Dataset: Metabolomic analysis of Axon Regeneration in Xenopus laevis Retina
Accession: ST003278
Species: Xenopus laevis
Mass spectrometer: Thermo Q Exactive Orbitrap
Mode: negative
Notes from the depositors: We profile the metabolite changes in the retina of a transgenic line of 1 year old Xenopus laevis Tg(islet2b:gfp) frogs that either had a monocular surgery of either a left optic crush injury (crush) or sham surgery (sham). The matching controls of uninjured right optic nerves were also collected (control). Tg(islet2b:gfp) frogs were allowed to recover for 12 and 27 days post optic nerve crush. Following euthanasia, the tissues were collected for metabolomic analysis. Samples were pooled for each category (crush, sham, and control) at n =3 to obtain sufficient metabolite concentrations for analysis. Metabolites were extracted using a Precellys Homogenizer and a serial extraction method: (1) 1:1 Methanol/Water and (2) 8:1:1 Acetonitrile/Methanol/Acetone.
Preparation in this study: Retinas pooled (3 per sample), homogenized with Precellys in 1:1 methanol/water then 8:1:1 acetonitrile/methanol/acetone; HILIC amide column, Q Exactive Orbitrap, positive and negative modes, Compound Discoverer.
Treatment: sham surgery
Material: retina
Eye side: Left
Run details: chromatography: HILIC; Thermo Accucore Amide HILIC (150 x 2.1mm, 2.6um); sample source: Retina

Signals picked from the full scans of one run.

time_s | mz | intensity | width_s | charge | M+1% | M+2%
852 | 126.935 | 2.8e3 | 13 | - | - | -
853 | 134.864 | 3.9e4 | 6 | - | - | -
853 | 134.894 | 3.9e4 | 6 | - | - | -
853 | 82.971 | 3.2e4 | 4 | - | - | -
853 | 257.819 | 3.1e4 | 4 | - | - | -
853 | 221.852 | 2.6e4 | 4 | - | - | -
853 | 219.855 | 2.5e4 | 4 | - | - | -
853 | 180.972 | 2.4e4 | 4 | - | - | -
853 | 207.836 | 1.9e4 | 4 | - | - | -
853 | 136.862 | 1.7e4 | 4 | - | - | -
853 | 188.897 | 1.4e4 | 5 | - | - | -
853 | 119.034 | 1.3e4 | 4 | - | - | -
853 | 161.841 | 1.2e4 | 4 | - | - | -
853 | 164.835 | 1.2e4 | 4 | - | - | -
853 | 127.000 | 1.1e4 | 10 | - | - | -
853 | 421.227 | 1.1e4 | 4 | 1 | 30 | -
853 | 123.901 | 1.1e4 | 10 | - | - | -
853 | 248.961 | 1.0e4 | 7 | - | - | -
853 | 158.990 | 8.6e3 | 16 | - | - | -
853 | 164.839 | 7.3e3 | 6 | - | - | -
853 | 119.946 | 7.3e3 | 10 | - | - | -
853 | 209.833 | 6.9e3 | 12 | - | - | -
853 | 129.975 | 6.5e3 | 6 | - | - | -
853 | 146.965 | 4.3e3 | 5 | - | - | -
853 | 194.988 | 4.3e3 | 10 | - | - | -
853 | 316.948 | 4.1e3 | 4 | - | - | -
853 | 104.953 | 4.1e3 | 5 | - | - | -
853 | 179.841 | 3.3e3 | 4 | - | - | -
853 | 311.169 | 2.3e3 | 12 | - | - | -
853 | 87.721 | 2.1e3 | 10 | - | - | -
853 | 209.061 | 1.8e3 | 5 | - | - | -
853 | 437.688 | 1.6e3 | 8 | - | - | -
853 | 228.903 | 1.6e3 | 12 | - | - | -
853 | 241.758 | 1.6e3 | 12 | - | - | -
853 | 174.955 | 1.5e3 | 15 | - | - | -
853 | 261.813 | 1.4e3 | 8 | - | - | -
854 | 136.891 | 1.5e4 | 9 | - | - | -
854 | 155.865 | 4.4e3 | 10 | - | - | -
856 | 255.822 | 3.6e4 | 10 | - | - | -
856 | 92.006 | 3.2e4 | 3 | - | - | -
856 | 92.927 | 3.0e4 | 3 | - | - | -
856 | 205.839 | 2.1e4 | 10 | - | - | -
856 | 102.956 | 2.1e4 | 3 | - | - | -
856 | 94.924 | 1.8e4 | 3 | - | - | -
856 | 198.808 | 1.6e4 | 10 | - | - | -
856 | 164.836 | 1.4e4 | 6 | - | - | -
856 | 116.003 | 7.8e3 | 10 | - | - | -
856 | 108.901 | 6.5e3 | 6 | - | - | -
856 | 118.000 | 5.3e3 | 10 | - | - | -
856 | 137.008 | 4.8e3 | 6 | - | - | -
856 | 443.679 | 3.6e3 | 7 | - | - | -
856 | 88.003 | 3.5e3 | 7 | - | - | -
856 | 254.997 | 3.4e3 | 8 | - | - | -
856 | 215.033 | 3.4e3 | 8 | - | - | -
856 | 469.713 | 3.2e3 | 7 | - | - | -
856 | 130.956 | 3.1e3 | 12 | - | - | -
856 | 166.836 | 3.0e3 | 10 | - | - | -
856 | 89.023 | 2.8e3 | 8 | - | - | -
856 | 96.921 | 2.7e3 | 7 | - | - | -
856 | 120.927 | 2.7e3 | 10 | - | - | -
856 | 125.898 | 2.6e3 | 15 | - | - | -
856 | 258.991 | 2.2e3 | 8 | - | - | -
856 | 467.716 | 2.2e3 | 8 | - | - | -
856 | 126.979 | 2.2e3 | 7 | - | - | -
856 | 105.959 | 1.9e3 | 8 | - | - | -
856 | 221.053 | 1.9e3 | 8 | - | - | -
856 | 208.934 | 1.8e3 | 16 | - | - | -
856 | 189.861 | 1.7e3 | 7 | - | - | -
856 | 217.860 | 1.5e3 | 7 | - | - | -
856 | 186.918 | 1.5e3 | 8 | - | - | -
856 | 158.883 | 1.4e3 | 12 | - | - | -
856 | 232.004 | 1.4e3 | 15 | - | - | -
856 | 119.993 | 1.4e3 | 5 | - | - | -
857 | 94.989 | 1.2e4 | 3 | - | - | -
857 | 223.849 | 9.3e3 | 9 | - | - | -
857 | 219.097 | 5.0e3 | 10 | - | - | -
857 | 441.682 | 4.0e3 | 8 | - | - | -
857 | 124.006 | 3.7e3 | 7 | - | - | -
857 | 439.685 | 3.6e3 | 8 | - | - | -
857 | 197.812 | 3.6e3 | 8 | - | - | -
857 | 110.898 | 3.4e3 | 10 | - | - | -
857 | 87.724 | 2.2e3 | 21 | - | - | -
857 | 172.941 | 2.1e3 | 14 | - | - | -
859 | 134.865 | 2.1e4 | 5 | - | - | -
859 | 142.909 | 7.3e3 | 12 | - | - | -
859 | 153.868 | 5.8e3 | 12 | - | - | -
859 | 136.861 | 4.9e3 | 6 | - | - | -
859 | 169.834 | 2.4e3 | 9 | - | - | -
859 | 252.109 | 1.9e3 | 7 | - | - | -
859 | 135.920 | 1.4e3 | 7 | - | - | -
869 | 170.943 | 4.1e3 | 5 | - | - | -
871 | 136.891 | 2.8e4 | 6 | - | - | -
871 | 188.897 | 2.4e4 | 6 | - | - | -
871 | 164.835 | 2.2e4 | 4 | - | - | -
871 | 135.970 | 1.8e4 | 3 | - | - | -
871 | 153.868 | 1.8e4 | 6 | - | - | -
871 | 223.849 | 1.5e4 | 7 | - | - | -
871 | 182.022 | 1.5e4 | 3 | - | - | -
871 | 162.842 | 1.5e4 | 5 | - | - | -
871 | 164.839 | 1.4e4 | 5 | - | - | -
